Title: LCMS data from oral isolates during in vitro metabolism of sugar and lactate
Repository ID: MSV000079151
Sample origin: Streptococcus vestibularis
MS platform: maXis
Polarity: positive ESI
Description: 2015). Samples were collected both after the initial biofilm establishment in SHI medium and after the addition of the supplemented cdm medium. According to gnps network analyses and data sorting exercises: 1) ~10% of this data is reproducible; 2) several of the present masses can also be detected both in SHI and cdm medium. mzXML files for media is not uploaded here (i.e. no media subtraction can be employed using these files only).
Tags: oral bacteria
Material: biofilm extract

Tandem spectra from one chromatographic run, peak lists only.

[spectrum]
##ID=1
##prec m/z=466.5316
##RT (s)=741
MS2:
(135.0022 44)
(195.1211 94)
(201.0903 55)
(204.8984 48)
(214.2558 48)
(218.9569 63)
(242.2926 69)
(243.9358 52)
(270.9773 33)
(295.1642 63)
(309.9238 47)
(359.2578 41)
(378.9822 59)
(382.3332 38)
(387.1230 59)
(397.2202 43)
(407.2466 68)
(410.3611 63)
(423.2776 46)
(425.2658 46)
(425.2986 43)
(432.3046 50)
(444.1824 60)
(449.2975 72)
(461.5418 41)
(464.1536 38)
(464.3294 81)
(466.5330 1000)

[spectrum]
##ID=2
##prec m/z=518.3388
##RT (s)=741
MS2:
(134.9999 353)
(143.0146 374)
(149.1336 288)
(173.0771 266)
(220.9344 281)
(270.9872 381)
(280.9615 331)
(282.0702 288)
(311.2285 273)
(315.9121 345)
(325.2049 273)
(338.1950 496)
(342.2035 216)
(361.9297 324)
(364.1823 223)
(365.2921 345)
(372.2708 259)
(404.9004 453)
(407.9899 252)
(438.1796 396)
(449.9389 201)
(456.9825 295)
(457.3229 302)
(459.3084 245)
(473.2058 374)
(474.3711 338)
(477.3295 266)
(478.3238 273)
(493.1931 353)
(497.3565 324)
(514.1849 266)
(515.3568 331)
(515.4042 360)
(516.3832 295)
(518.3316 1000)

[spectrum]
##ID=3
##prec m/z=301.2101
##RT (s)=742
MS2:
(113.0818 63)
(129.0885 42)
(149.1287 79)
(178.1221 86)
(221.8880 72)
(240.1583 84)
(240.2293 82)
(240.2509 91)
(242.2385 66)
(242.8491 72)
(257.2466 110)
(258.2497 320)
(259.2527 89)
(259.2795 84)
(260.1230 51)
(276.2538 96)
(276.2721 122)
(283.2479 80)
(299.1163 87)
(301.2103 1000)

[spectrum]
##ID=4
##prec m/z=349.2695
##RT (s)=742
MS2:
(163.1512 75)
(203.9963 105)
(269.2437 105)
(272.1022 105)
(275.2530 142)
(289.2312 60)
(290.2713 157)
(301.1885 75)
(301.2231 85)
(307.3714 57)
(308.2478 172)
(309.2151 275)
(310.2056 47)
(311.2301 132)
(311.7036 47)
(316.6660 147)
(322.8154 132)
(327.2250 203)
(329.2442 380)
(333.2820 140)
(335.8895 65)
(337.1929 147)
(346.9655 97)
(347.1826 120)
(347.2796 132)
(349.2711 1000)

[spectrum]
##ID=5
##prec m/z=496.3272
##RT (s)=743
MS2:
(138.9057 68)
(183.9596 95)
(184.9760 71)
(186.1254 80)
(210.9130 95)
(212.0359 71)
(213.9675 65)
(223.1170 87)
(226.9469 177)
(242.2695 88)
(247.1229 95)
(262.9715 65)
(270.3192 70)
(271.3116 70)
(275.2695 78)
(301.2162 119)
(331.1319 149)
(332.2157 78)
(380.2657 80)
(389.2011 88)
(409.2692 75)
(420.3346 83)
(427.2668 83)
(438.4254 95)
(448.4584 65)
(453.3437 100)
(458.3364 76)
(466.7986 78)
(477.3319 75)
(480.4328 75)
(493.2108 73)
(493.2550 76)
(493.3317 100)
(494.3303 83)
(494.5654 1000)
(496.3283 694)

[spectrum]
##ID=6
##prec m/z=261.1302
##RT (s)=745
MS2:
(150.1292 33)
(158.8456 39)
(160.0166 25)
(220.1038 46)
(222.1814 23)
(258.2813 48)
(259.2825 108)
(261.1297 1000)

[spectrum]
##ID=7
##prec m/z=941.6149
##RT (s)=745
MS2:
(136.0053 105)
(216.9148 127)
(289.0009 132)
(310.0427 123)
(328.9767 100)
(340.2878 84)
(358.8503 86)
(395.8922 111)
(457.8292 86)
(468.0417 123)
(477.3141 98)
(497.2895 150)
(498.3152 105)
(499.1552 116)
(503.8260 93)
(522.6069 116)
(523.6277 111)
(536.2956 93)
(576.5735 98)
(660.3594 130)
(713.6335 86)
(741.7967 109)
(746.4276 105)
(768.8154 116)
(771.8037 91)
(779.5564 84)
(780.5476 105)
(790.8455 116)
(791.8533 109)
(819.6696 84)
(820.0969 86)
(830.0209 102)
(851.7836 118)
(860.3959 84)
(898.8192 84)
(941.6186 1000)

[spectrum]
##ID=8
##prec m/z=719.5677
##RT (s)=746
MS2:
(184.0733 1000)
(185.0719 106)
(227.9557 102)
(255.9222 84)
(296.2934 138)
(324.9032 117)
(339.8804 69)
(348.1600 84)
(358.3038 83)
(431.2993 77)
(432.9127 92)
(444.9332 111)
(449.9091 96)
(452.7757 117)
(453.0807 67)
(458.8475 88)
(494.2843 63)
(514.8978 63)
(516.8867 113)
(576.5114 96)
(577.5248 63)
(577.5690 83)
(579.5306 81)
(581.4774 73)
(603.8948 73)
(613.2821 106)
(629.0602 73)
(631.4285 86)
(653.3599 98)
(654.8615 77)
(660.1995 69)
(662.2875 83)
(716.5453 90)
(717.5781 282)
(717.5892 106)
(719.5660 288)

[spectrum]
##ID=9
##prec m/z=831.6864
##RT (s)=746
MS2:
(125.0014 150)
(135.0008 191)
(145.0855 199)
(146.9807 120)
(150.1194 128)
(184.0728 1000)
(185.0741 155)
(217.1083 112)
(226.9502 155)
(258.9398 128)
(261.9653 144)
(270.9706 120)
(288.9197 142)
(318.9080 112)
(319.9324 158)
(362.9297 112)
(364.9381 131)
(444.2618 136)
(449.1453 142)
(461.1183 120)
(510.2703 114)
(522.5945 147)
(534.8264 134)
(556.2077 125)
(652.6010 172)
(685.0045 112)
(692.4681 128)
(696.9636 123)
(775.8119 112)
(776.5833 112)
(811.6609 131)
(812.6137 142)
(818.9404 114)
(828.5946 193)
(829.6654 147)
(831.6938 482)

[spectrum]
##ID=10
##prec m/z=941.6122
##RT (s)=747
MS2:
(127.0348 115)
(158.9636 152)
(173.0745 122)
(185.0626 106)
(200.9520 100)
(226.9625 188)
(301.2195 102)
(313.2717 124)
(336.9517 129)
(347.2250 140)
(462.9280 120)
(497.3164 131)
(523.3020 231)
(532.9137 106)
(541.8686 127)
(616.1740 127)
(616.7867 109)
(626.8163 131)
(655.5444 129)
(659.3627 154)
(685.3955 124)
(746.8630 104)
(757.7585 115)
(777.0267 102)
(779.5408 102)
(780.5621 172)
(786.7990 131)
(790.2024 102)
(804.7925 131)
(815.1066 124)
(837.6819 115)
(864.2887 136)
(893.4874 122)
(896.3749 143)
(908.0497 118)
(941.6182 1000)

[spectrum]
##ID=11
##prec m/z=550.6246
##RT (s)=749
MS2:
(128.9551 92)
(132.9873 123)
(134.9976 77)
(200.9576 79)
(237.0564 94)
(255.2860 81)
(260.9550 85)
(261.9752 68)
(263.8468 94)
(264.2057 48)
(264.2640 85)
(296.3313 99)
(298.3629 120)
(299.3465 74)
(304.2911 90)
(309.3004 70)
(328.9012 108)
(331.9255 107)
(331.9871 81)
(333.1921 136)
(359.1295 68)
(376.8929 74)
(383.1703 48)
(411.3776 94)
(415.0104 61)
(431.3243 136)
(481.9083 110)
(512.2956 114)
(512.3317 51)
(528.8372 68)
(532.1559 46)
(536.5125 96)
(540.8036 86)
(547.5819 55)
(550.6270 1000)

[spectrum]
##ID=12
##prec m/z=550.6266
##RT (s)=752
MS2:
(175.1360 76)
(247.8963 82)
(267.1091 62)
(270.3094 69)
(270.9774 78)
(286.9714 50)
(298.3561 88)
(298.9408 54)
(299.3505 97)
(305.0729 46)
(322.1686 76)
(327.2467 73)
(341.2139 56)
(349.8967 63)
(375.2450 48)
(413.9045 66)
(414.8687 48)
(420.8245 81)
(445.0260 90)
(461.3452 69)
(462.8554 41)
(489.2850 70)
(507.5724 66)
(508.2991 81)
(509.3406 41)
(510.1359 85)
(513.1205 48)
(524.2113 56)
(547.3958 62)
(548.4114 54)
(548.4673 79)
(548.6258 91)
(550.6281 1000)

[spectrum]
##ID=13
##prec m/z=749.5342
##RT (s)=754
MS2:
(99.0829 136)
(109.1006 147)
(125.0015 169)
(135.0025 117)
(174.9569 158)
(177.9416 136)
(184.0688 292)
(185.0816 202)
(226.9564 191)
(270.9839 125)
(306.9529 142)
(335.0694 188)
(362.9177 144)
(382.8860 196)
(442.1463 144)
(445.2779 128)
(496.4205 112)
(518.1322 128)
(569.5089 104)
(575.7524 104)
(579.5359 142)
(583.3079 136)
(611.8591 166)
(611.9182 123)
(616.9007 117)
(617.3951 123)
(665.3185 139)
(707.9780 123)
(708.3964 106)
(709.3820 131)
(710.3719 109)
(746.4772 166)
(746.5355 112)
(746.6131 112)
(747.5542 101)
(749.5322 1000)

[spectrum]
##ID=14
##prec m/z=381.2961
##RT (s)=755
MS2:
(105.0706 70)
(154.9618 79)
(161.0304 128)
(190.8964 96)
(243.9406 104)
(250.2425 100)
(264.2544 98)
(265.2744 77)
(271.2395 115)
(276.2776 100)
(309.1500 124)
(315.0744 64)
(333.2213 81)
(339.1656 79)
(341.1808 122)
(359.1523 92)
(371.8140 117)
(379.1450 62)
(381.2984 1000)

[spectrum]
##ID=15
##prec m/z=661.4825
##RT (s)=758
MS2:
(135.0069 149)
(150.1221 125)
(194.9267 95)
(234.0966 105)
(247.2357 73)
(261.0324 82)
(264.2740 76)
(270.9742 87)
(278.1698 80)
(293.1028 69)
(323.1840 87)
(329.2408 78)
(330.2238 85)
(359.2189 111)
(373.2239 60)
(384.4338 84)
(388.3067 125)
(398.2603 69)
(404.9253 62)
(452.2937 91)
(457.7446 67)
(479.7921 113)
(526.9308 69)
(542.4761 71)
(574.7025 75)
(582.3664 140)
(585.2997 67)
(589.8489 82)
(618.1698 107)
(618.2512 69)
(641.4053 64)
(647.5896 75)
(657.5955 89)
(658.4425 73)
(658.5191 64)
(661.4843 1000)

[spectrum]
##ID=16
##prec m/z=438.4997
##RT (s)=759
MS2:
(154.0959 89)
(158.9712 97)
(159.0941 79)
(191.1852 87)
(214.9643 107)
(216.9290 125)
(230.0642 58)
(240.9115 103)
(244.8537 83)
(254.8729 89)
(254.9110 127)
(265.2712 56)
(270.1034 87)
(287.2378 111)
(309.2235 91)
(321.2191 93)
(327.2215 79)
(352.7542 52)
(354.1086 67)
(381.3066 46)
(390.2974 91)
(399.2572 77)
(415.2174 97)
(418.1668 93)
(419.8045 46)
(421.3391 99)
(435.8167 109)
(436.3902 85)
(438.5025 1000)

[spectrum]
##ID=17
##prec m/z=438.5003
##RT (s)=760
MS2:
(135.0762 86)
(148.0782 112)
(176.9950 91)
(182.8976 88)
(185.0951 64)
(216.9384 103)
(217.9362 91)
(239.1908 60)
(242.8490 98)
(243.9420 77)
(284.0624 127)
(301.2127 69)
(308.9575 77)
(344.3458 70)
(353.0456 60)
(393.7294 58)
(395.1838 105)
(399.2695 103)
(418.3010 76)
(419.3029 65)
(420.3223 77)
(421.3512 62)
(423.3594 70)
(434.9485 50)
(436.2528 55)
(438.5016 1000)

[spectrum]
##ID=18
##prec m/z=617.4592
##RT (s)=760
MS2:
(135.0022 191)
(150.1293 100)
(184.8894 75)
(192.9697 119)
(204.9724 82)
(208.0211 79)
(229.9132 79)
(269.9724 123)
(274.9460 114)
(284.8479 89)
(290.9283 77)
(310.9511 91)
(316.9175 96)
(331.9436 77)
(345.1514 88)
(404.9244 72)
(411.9914 86)
(420.8942 88)
(455.9959 74)
(476.0124 126)
(477.9832 72)
(481.8865 100)
(498.1548 93)
(540.0077 175)
(557.1586 112)
(558.0145 84)
(558.1675 88)
(559.1689 89)
(571.4196 79)
(597.3546 75)
(615.2457 77)
(615.4086 86)
(615.4864 154)
(615.5054 118)
(615.5937 89)
(617.4592 1000)

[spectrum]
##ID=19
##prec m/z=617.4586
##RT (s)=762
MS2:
(107.9664 374)
(135.0026 1000)
(159.9462 380)
(173.0824 398)
(229.0479 327)
(242.9576 292)
(244.8598 404)
(248.9753 269)
(262.8521 292)
(270.9806 392)
(280.8981 304)
(285.9641 292)
(300.9537 322)
(309.2304 275)
(334.9236 246)
(339.2865 257)
(357.0544 298)
(375.3375 257)
(391.9701 322)
(393.9714 257)
(410.8531 269)
(476.9015 257)
(477.9882 351)
(480.4066 281)
(483.8589 304)
(539.9846 298)
(540.0127 532)
(547.8521 251)
(557.1605 292)
(558.0260 269)
(558.1660 444)
(559.1885 275)
(580.4513 339)
(603.4014 298)
(615.3938 310)
(617.4565 521)

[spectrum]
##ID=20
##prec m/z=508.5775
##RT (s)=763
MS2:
(159.1092 73)
(198.1295 65)
(212.2276 70)
(218.9216 55)
(226.9414 91)
(227.9319 78)
(233.1322 68)
(247.1041 85)
(256.2632 91)
(256.3110 77)
(269.3026 83)
(270.3225 124)
(283.3389 49)
(288.1357 101)
(296.1635 57)
(307.1691 77)
(308.9016 111)
(315.0002 72)
(349.2306 67)
(379.8351 72)
(381.3455 88)
(419.1808 59)
(438.3005 80)
(441.2930 50)
(442.8413 88)
(465.3250 91)
(465.3636 77)
(465.8274 59)
(476.1587 99)
(490.3377 78)
(504.2688 47)
(508.5772 1000)

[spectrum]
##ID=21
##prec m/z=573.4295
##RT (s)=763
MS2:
(107.9623 122)
(130.9676 101)
(135.0046 96)
(173.0772 129)
(185.8920 82)
(284.9117 84)
(305.1459 112)
(320.1748 84)
(353.9175 96)
(355.8634 84)
(369.8862 54)
(376.1014 129)
(377.2563 150)
(380.9453 77)
(400.7463 80)
(402.1340 73)
(415.9964 61)
(430.9071 75)
(435.3140 77)
(437.8839 59)
(438.7715 84)
(439.3469 112)
(477.3189 141)
(488.8361 70)
(506.1744 119)
(569.4186 84)
(570.3938 119)
(571.6053 119)
(573.4288 1000)

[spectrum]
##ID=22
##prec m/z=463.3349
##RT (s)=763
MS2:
(107.9636 549)
(177.1143 873)
(182.8896 718)
(195.0099 577)
(216.9208 775)
(225.0685 732)
(242.2849 704)
(243.9471 789)
(270.3094 493)
(306.2803 563)
(309.8467 746)
(316.1881 803)
(325.2767 465)
(328.2339 479)
(419.8574 761)
(421.2778 507)
(422.2669 648)
(425.3602 746)
(435.3223 859)
(444.2999 958)
(457.1230 338)
(460.8666 1000)
(461.2982 662)
(461.3367 944)

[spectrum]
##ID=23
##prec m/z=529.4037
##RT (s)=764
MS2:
(135.0036 232)
(135.0855 61)
(137.0192 115)
(146.9831 115)
(191.1576 69)
(256.9645 79)
(262.9198 90)
(265.9555 100)
(270.9805 73)
(298.0295 60)
(326.9010 77)
(392.0370 63)
(395.8964 63)
(404.9124 111)
(414.2283 67)
(435.2972 102)
(439.3510 75)
(441.3096 61)
(463.2064 63)
(466.3643 79)
(473.2836 60)
(488.1277 90)
(491.3160 90)
(497.2321 88)
(522.1717 48)
(526.6198 77)
(529.4048 1000)

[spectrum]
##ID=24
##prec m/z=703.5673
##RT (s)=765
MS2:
(104.1075 85)
(137.0075 105)
(181.1576 119)
(184.0739 1000)
(185.0815 94)
(186.0847 96)
(201.0789 89)
(237.2127 87)
(246.9821 90)
(249.8963 113)
(264.2640 104)
(282.2807 87)
(310.3197 98)
(365.1371 117)
(378.2739 96)
(448.3234 81)
(451.3203 115)
(469.0026 126)
(498.8888 100)
(502.8707 98)
(523.8785 83)
(561.5197 215)
(562.5089 89)
(563.5371 89)
(564.5042 109)
(570.9677 90)
(577.7643 85)
(584.9093 102)
(611.7604 104)
(647.3611 100)
(670.9513 102)
(678.1519 89)
(689.4656 90)
(700.4254 85)
(701.3949 87)
(703.5711 518)

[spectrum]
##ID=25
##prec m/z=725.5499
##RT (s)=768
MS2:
(120.9605 125)
(135.0023 149)
(146.9799 102)
(216.9298 109)
(226.9521 140)
(232.9106 94)
(243.9422 109)
(285.2076 115)
(313.2086 123)
(313.2761 98)
(327.8052 96)
(342.9184 109)
(366.2478 106)
(389.8377 132)
(391.2812 119)
(392.2936 94)
(404.9328 111)
(430.2260 113)
(441.2432 94)
(456.7957 113)
(521.4767 98)
(542.4901 196)
(545.0891 104)
(564.4387 100)
(632.1748 113)
(643.4434 119)
(653.2490 115)
(654.7607 96)
(661.5944 132)
(666.4581 115)
(722.4982 121)
(723.3721 104)
(723.4953 96)
(723.5143 155)
(724.0236 128)
(725.5481 1000)

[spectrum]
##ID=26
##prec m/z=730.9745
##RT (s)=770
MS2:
(135.0045 131)
(184.0732 350)
(195.0071 106)
(216.9267 143)
(218.1242 115)
(221.1386 152)
(226.9519 152)
(243.9453 145)
(254.8951 124)
(299.1645 124)
(310.3128 122)
(311.3163 117)
(337.2769 103)
(340.2991 106)
(355.9572 103)
(363.2485 136)
(371.9214 126)
(445.2652 124)
(461.2767 115)
(474.1890 115)
(499.3513 138)
(509.8211 138)
(537.5042 117)
(576.1439 106)
(589.5425 198)
(590.5758 274)
(591.5866 211)
(592.7958 106)
(660.5883 117)
(661.4521 117)
(661.5691 122)
(671.3329 117)
(683.3547 110)
(728.4507 211)
(728.5452 202)
(730.9788 1000)

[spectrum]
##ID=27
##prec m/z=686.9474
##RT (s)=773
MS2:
(135.0023 90)
(158.9737 70)
(167.0021 59)
(173.0746 65)
(184.0712 134)
(185.8949 63)
(226.9415 66)
(258.8280 76)
(259.9242 87)
(270.9644 62)
(284.9119 74)
(315.0145 59)
(340.2809 72)
(367.8415 59)
(404.9447 101)
(407.2910 76)
(448.2943 83)
(475.2517 65)
(486.8450 57)
(523.2278 58)
(523.8835 77)
(533.1761 63)
(540.9012 72)
(552.8482 70)
(591.5516 70)
(596.7812 62)
(611.3820 84)
(623.8805 70)
(641.1433 66)
(644.4736 65)
(683.1939 70)
(683.5945 65)
(684.4476 61)
(684.4842 57)
(685.4409 98)
(686.9555 1000)

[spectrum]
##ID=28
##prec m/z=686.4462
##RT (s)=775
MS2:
(125.0016 103)
(133.9937 93)
(149.9929 85)
(150.1221 79)
(218.9188 76)
(226.9526 92)
(227.9471 84)
(242.8400 96)
(270.9808 84)
(285.2379 96)
(296.2870 71)
(311.1656 66)
(327.2001 92)
(327.2325 77)
(369.2132 77)
(370.3575 68)
(378.9554 81)
(419.1689 82)
(454.9812 70)
(455.8944 74)
(478.3155 73)
(508.5956 66)
(546.8376 82)
(559.5649 70)
(616.4810 96)
(618.7859 68)
(624.1243 70)
(631.4645 66)
(654.8982 93)
(655.1885 71)
(656.1688 107)
(666.7828 101)
(669.1592 98)
(679.0752 76)
(683.9694 82)
(686.4460 1000)

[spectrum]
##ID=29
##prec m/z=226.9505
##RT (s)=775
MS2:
(111.1166 746)
(112.1210 809)
(116.9575 825)
(130.9472 825)
(141.9576 397)
(147.1136 619)
(153.0995 1000)
(161.9714 841)
(182.0751 444)
(183.0890 682)
(184.2136 619)
(184.9599 872)
(195.0935 524)
(225.1373 635)

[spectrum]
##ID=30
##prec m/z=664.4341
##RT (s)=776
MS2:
(111.1158 44)
(134.9999 45)
(226.9504 35)
(238.2561 28)
(262.8650 46)
(262.9263 33)
(264.2633 70)
(265.2647 42)
(282.2858 48)
(311.2917 35)
(325.1439 44)
(346.9099 32)
(375.2141 31)
(378.9125 44)
(383.3457 33)
(453.8778 34)
(466.5320 35)
(479.7874 45)
(531.1923 31)
(621.3177 35)
(646.5956 34)
(647.6196 30)
(647.6582 35)
(657.9060 42)
(660.5847 53)
(660.6245 36)
(660.8394 51)
(660.9366 68)
(661.4495 36)
(661.5924 85)
(662.4400 43)
(662.5257 53)
(662.6003 47)
(664.4352 1000)

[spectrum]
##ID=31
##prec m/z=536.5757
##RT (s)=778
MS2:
(100.0739 99)
(134.9999 87)
(184.0758 108)
(200.9548 68)
(203.1728 66)
(214.2150 56)
(243.9393 59)
(264.9310 102)
(265.9588 84)
(281.2919 99)
(282.2734 192)
(284.2950 63)
(298.3527 54)
(299.2024 69)
(313.9520 65)
(326.3400 56)
(331.2262 90)
(345.7618 53)
(380.2697 51)
(398.4349 63)
(401.9265 68)
(426.4692 62)
(431.3203 83)
(470.0637 53)
(477.3320 53)
(492.5529 68)
(493.2816 84)
(495.3623 63)
(495.7866 66)
(512.3273 59)
(528.3844 51)
(533.3550 80)
(534.3667 57)
(534.5441 56)
(534.6105 54)
(536.5750 1000)

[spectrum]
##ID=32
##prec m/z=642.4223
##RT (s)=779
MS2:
(158.0917 86)
(170.1520 79)
(216.9180 53)
(243.9422 60)
(253.2742 82)
(255.9385 93)
(262.2460 52)
(264.2690 60)
(265.2726 73)
(265.9595 52)
(268.9436 97)
(270.9733 68)
(282.2776 57)
(283.2612 54)
(304.0137 55)
(313.1698 66)
(315.0039 61)
(340.2076 77)
(341.2215 55)
(343.2059 61)
(352.9001 69)
(437.8842 65)
(475.3116 63)
(482.8660 63)
(496.3587 55)
(503.9250 69)
(571.1584 52)
(597.1702 52)
(606.8779 64)
(620.5743 52)
(621.5952 102)
(622.6072 87)
(632.5201 53)
(639.4278 64)
(640.6395 59)
(642.4227 1000)

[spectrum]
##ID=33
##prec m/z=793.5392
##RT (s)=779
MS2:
(124.9971 123)
(146.9830 230)
(184.0737 199)
(185.9844 118)
(200.9550 114)
(226.9530 208)
(242.8430 109)
(242.9237 127)
(252.8784 150)
(255.9417 138)
(268.0794 112)
(270.9856 185)
(337.1018 116)
(359.3298 109)
(365.0908 107)
(374.0203 134)
(407.9018 138)
(462.1965 130)
(502.4964 201)
(529.3641 114)
(533.8657 109)
(542.4905 297)
(543.5065 330)
(544.4803 152)
(555.1389 121)
(580.5380 141)
(666.4746 342)
(667.4706 170)
(667.5281 118)
(694.8751 109)
(720.9529 114)
(725.5565 1000)
(726.5510 319)
(727.5558 132)
(790.7068 116)
(793.5392 420)

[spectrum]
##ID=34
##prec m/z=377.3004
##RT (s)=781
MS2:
(158.9687 76)
(244.0323 67)
(254.2855 70)
(264.2674 114)
(317.2835 134)
(319.2888 72)
(333.2323 69)
(335.2079 78)
(356.8102 54)
(374.2704 47)
(377.3032 1000)

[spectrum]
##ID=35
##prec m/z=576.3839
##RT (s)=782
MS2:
(95.0866 86)
(135.0011 97)
(139.1122 66)
(150.1196 76)
(161.1290 57)
(175.9614 68)
(177.0534 63)
(200.9464 74)
(231.7881 69)
(244.1846 91)
(262.9393 55)
(270.9859 115)
(272.9828 61)
(281.3087 74)
(353.1655 69)
(362.9339 63)
(378.8700 61)
(427.1559 55)
(435.8001 80)
(457.1869 59)
(506.5911 65)
(509.3991 72)
(510.9229 57)
(518.4133 59)
(527.8220 55)
(533.2816 59)
(536.5635 88)
(570.0933 84)
(573.4131 63)
(574.3685 79)
(574.4107 83)
(576.3847 1000)

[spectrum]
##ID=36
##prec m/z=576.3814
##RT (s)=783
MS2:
(122.0331 26)
(135.0045 27)
(136.1098 25)
(165.0837 22)
(183.1749 30)
(198.1798 26)
(217.1054 26)
(226.1744 24)
(257.2421 24)
(272.1152 22)
(280.1314 29)
(289.1397 24)
(336.3199 30)
(403.3120 29)
(423.3589 36)
(429.1158 30)
(489.1659 23)
(509.2370 26)
(512.1514 23)
(536.3511 25)
(543.6953 31)
(555.4619 37)
(565.3981 29)
(566.3924 39)
(573.4323 29)
(573.4860 47)
(574.4161 31)
(576.3821 1000)

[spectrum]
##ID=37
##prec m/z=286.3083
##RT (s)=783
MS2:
(104.0770 77)
(122.1123 121)
(135.1155 99)
(145.1167 97)
(149.1311 75)
(163.1460 54)
(173.1504 89)
(185.1519 93)
(199.1700 91)
(210.1159 93)
(215.2006 107)
(216.9178 85)
(240.2353 121)
(270.2275 137)
(284.3045 87)
(286.3082 1000)

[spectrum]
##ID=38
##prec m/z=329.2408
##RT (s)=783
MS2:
(132.0493 74)
(172.1044 70)
(173.1320 76)
(261.1254 76)
(268.2714 82)
(285.2779 71)
(286.2774 111)
(287.2814 58)
(287.3253 70)
(289.0788 44)
(290.1491 86)
(327.2308 115)
(327.3005 74)
(329.2414 1000)

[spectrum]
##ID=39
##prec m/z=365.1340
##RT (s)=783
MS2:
(157.1021 146)
(158.9652 140)
(171.0122 66)
(171.1398 133)
(184.8812 98)
(226.9503 80)
(283.8175 89)
(304.2512 114)
(316.1490 158)
(323.2159 103)
(327.2213 69)
(331.7586 80)
(341.2284 78)
(349.1746 156)
(349.2676 96)
(350.1757 114)
(359.2350 69)
(362.4068 76)
(363.0095 62)
(363.1689 124)
(363.2517 55)
(365.1366 1000)

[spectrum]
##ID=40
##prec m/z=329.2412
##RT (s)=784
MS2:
(137.0937 53)
(145.0616 57)
(175.0069 46)
(203.0621 56)
(239.1292 71)
(240.0997 69)
(263.1974 65)
(268.2616 56)
(271.2492 72)
(286.2792 170)
(286.3093 94)
(302.8659 61)
(306.0608 84)
(326.8650 31)
(327.1800 71)
(327.2363 71)
(329.2401 1000)
